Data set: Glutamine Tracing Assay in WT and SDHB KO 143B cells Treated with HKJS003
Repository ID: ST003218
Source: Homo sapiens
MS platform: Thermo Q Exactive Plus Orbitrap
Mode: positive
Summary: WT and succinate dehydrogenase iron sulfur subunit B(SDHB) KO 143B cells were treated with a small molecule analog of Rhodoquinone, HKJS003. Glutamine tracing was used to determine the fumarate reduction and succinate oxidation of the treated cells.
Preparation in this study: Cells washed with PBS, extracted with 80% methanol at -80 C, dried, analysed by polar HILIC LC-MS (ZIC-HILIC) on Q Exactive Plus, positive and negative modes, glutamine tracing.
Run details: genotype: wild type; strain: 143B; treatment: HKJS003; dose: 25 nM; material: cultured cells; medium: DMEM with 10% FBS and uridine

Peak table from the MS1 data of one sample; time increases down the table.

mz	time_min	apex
130.154	10.40	5.4e4
118.082	10.40	4.8e4
290.146	10.40	4.7e4
313.321	10.40	4.1e4
193.122	10.40	3.0e4
405.023	10.40	2.7e4
216.123	10.40	2.5e4
298.097	10.42	7.3e4
291.083	10.42	5.5e4
570.458	10.42	4.4e4
183.102	10.42	3.9e4
220.926	10.45	1.5e5
262.907	10.45	1.3e5
183.975	10.45	1.1e5
336.087	10.45	5.0e4
180.904	10.45	4.9e4
130.155	10.45	4.4e4
244.033	10.45	4.1e4
198.944	10.45	3.9e4
118.083	10.45	3.8e4
379.916	10.45	3.5e4
278.881	10.45	3.4e4
200.013	10.45	3.3e4
137.059	10.45	3.1e4
322.966	10.45	3.0e4
182.118	10.47	3.8e4
217.950	10.47	3.4e4
708.511	10.47	3.1e4
358.234	10.47	2.7e4
175.090	10.47	2.3e4
281.939	10.50	3.7e4
650.148	10.50	2.9e4
198.113	10.50	2.8e4
242.907	10.52	3.5e4
149.082	10.52	3.3e4
148.087	10.52	3.0e4
87.045	10.52	2.7e4
304.176	10.52	2.6e4
484.277	10.54	8.9e4
127.112	10.54	2.4e4
300.892	10.57	7.8e4
303.921	10.57	3.8e4
107.071	10.57	3.7e4
144.175	10.57	2.5e4
108.058	10.59	4.0e4
436.342	10.59	3.5e4
211.169	10.59	3.5e4
201.973	10.62	1.0e5
116.053	10.62	4.9e4
238.038	10.62	4.3e4
242.999	10.62	4.2e4
429.279	10.62	3.0e4
122.081	10.62	2.9e4
170.154	10.62	2.6e4
393.206	10.62	2.5e4
74.103	10.64	5.9e4
74.104	10.64	5.8e4
205.004	10.64	4.8e4
120.091	10.64	4.0e4
239.164	10.64	3.5e4
225.185	10.64	3.0e4
322.874	10.64	2.9e4
313.176	10.64	2.7e4
130.164	10.66	6.1e4
106.053	10.66	5.3e4
208.133	10.66	3.6e4
194.154	10.66	3.4e4
127.123	10.66	3.0e4
311.295	10.66	2.5e4
250.051	10.69	5.6e4
130.154	10.69	5.2e4
126.055	10.69	2.9e4
272.222	10.69	2.9e4
172.147	10.71	4.6e4
163.098	10.71	3.6e4
280.984	10.71	3.6e4
277.103	10.74	1.0e5
244.191	10.74	4.3e4
184.133	10.74	4.2e4
399.145	10.74	4.1e4
107.086	10.74	3.4e4
101.060	10.74	3.4e4
222.112	10.74	3.1e4
154.990	10.74	3.0e4
279.102	10.74	3.0e4
670.078	10.76	7.0e4
616.170	10.76	5.2e4
156.133	10.76	3.9e4
200.201	10.76	3.2e4
142.142	10.76	2.8e4
74.077	10.76	2.7e4
613.160	10.79	2.9e5
206.152	10.79	1.6e5
624.191	10.79	1.3e5
675.094	10.79	1.3e5
623.194	10.79	9.6e4
674.097	10.79	9.3e4
641.156	10.79	9.1e4
640.159	10.79	6.6e4
680.110	10.79	6.4e4
617.169	10.79	6.0e4
671.076	10.79	5.9e4
259.093	10.79	4.0e4
138.066	10.79	3.8e4
186.124	10.79	3.4e4
258.110	10.79	3.3e4
268.104	10.79	3.2e4
214.180	10.79	3.1e4
186.944	10.79	3.0e4
154.134	10.79	2.2e4
619.174	10.81	3.2e5
676.092	10.81	1.2e5
669.080	10.81	6.8e4
635.142	10.81	6.1e4
622.184	10.81	5.8e4
130.154	10.83	5.3e4
251.201	10.83	4.3e4
103.006	10.83	3.6e4
214.099	10.83	3.5e4
123.092	10.83	3.2e4
87.045	10.83	3.0e4
74.104	10.83	2.8e4
114.055	10.83	2.5e4
263.088	10.86	1.5e5
74.095	10.86	1.2e5
271.054	10.86	1.2e5
245.077	10.86	8.1e4
164.921	10.86	7.9e4
166.015	10.86	6.7e4
224.979	10.86	5.6e4
285.070	10.86	4.2e4
255.232	10.86	3.8e4
253.085	10.86	3.5e4
536.374	10.86	3.1e4
102.067	10.86	2.8e4
142.939	10.88	1.1e5
244.024	10.88	3.8e4
137.082	10.88	3.7e4
89.073	10.88	2.9e4
259.022	10.91	6.8e4
250.069	10.91	3.4e4
149.082	10.91	3.2e4
153.033	10.91	3.1e4
142.159	10.91	2.7e4
502.003	10.93	2.7e5
530.034	10.93	1.5e5
547.972	10.93	1.4e5
202.997	10.93	5.5e4
138.055	10.93	3.6e4
135.067	10.93	3.5e4
117.111	10.93	3.4e4
198.113	10.93	3.2e4
168.978	10.93	2.5e4
506.961	10.96	1.4e5
523.973	10.96	6.2e4
299.014	10.96	5.7e4
528.942	10.96	5.6e4
183.965	10.96	5.6e4
526.432	10.96	4.1e4
257.153	10.96	3.5e4
506.945	10.98	6.7e4
130.164	10.98	5.8e4
183.138	10.98	3.4e4
198.149	10.98	2.6e4
297.057	11.00	5.3e4
301.070	11.00	5.0e4
485.979	11.00	4.5e4
272.186	11.00	3.3e4
241.012	11.03	4.5e4
87.094	11.03	3.6e4
126.055	11.03	3.0e4
300.892	11.03	2.8e4
336.087	11.03	2.8e4
335.021	11.05	6.8e4
289.981	11.05	4.8e4
116.053	11.05	3.6e4
293.994	11.05	3.6e4
91.055	11.08	8.1e4
119.086	11.08	6.5e4
118.083	11.08	3.8e4
298.187	11.08	3.6e4
211.169	11.08	3.5e4
333.002	11.08	3.0e4
193.123	11.08	2.9e4
173.129	11.08	2.9e4
108.058	11.08	2.8e4
199.176	11.08	2.1e4
331.007	11.10	6.5e4
236.998	11.10	5.5e4
386.061	11.10	4.4e4
144.066	11.10	3.4e4
560.471	11.10	3.3e4
160.097	11.10	2.8e4
158.922	11.10	2.7e4
210.113	11.10	2.7e4
142.142	11.10	2.6e4
166.117	11.10	2.5e4
384.967	11.12	1.3e5
130.164	11.12	5.2e4
341.003	11.12	5.0e4
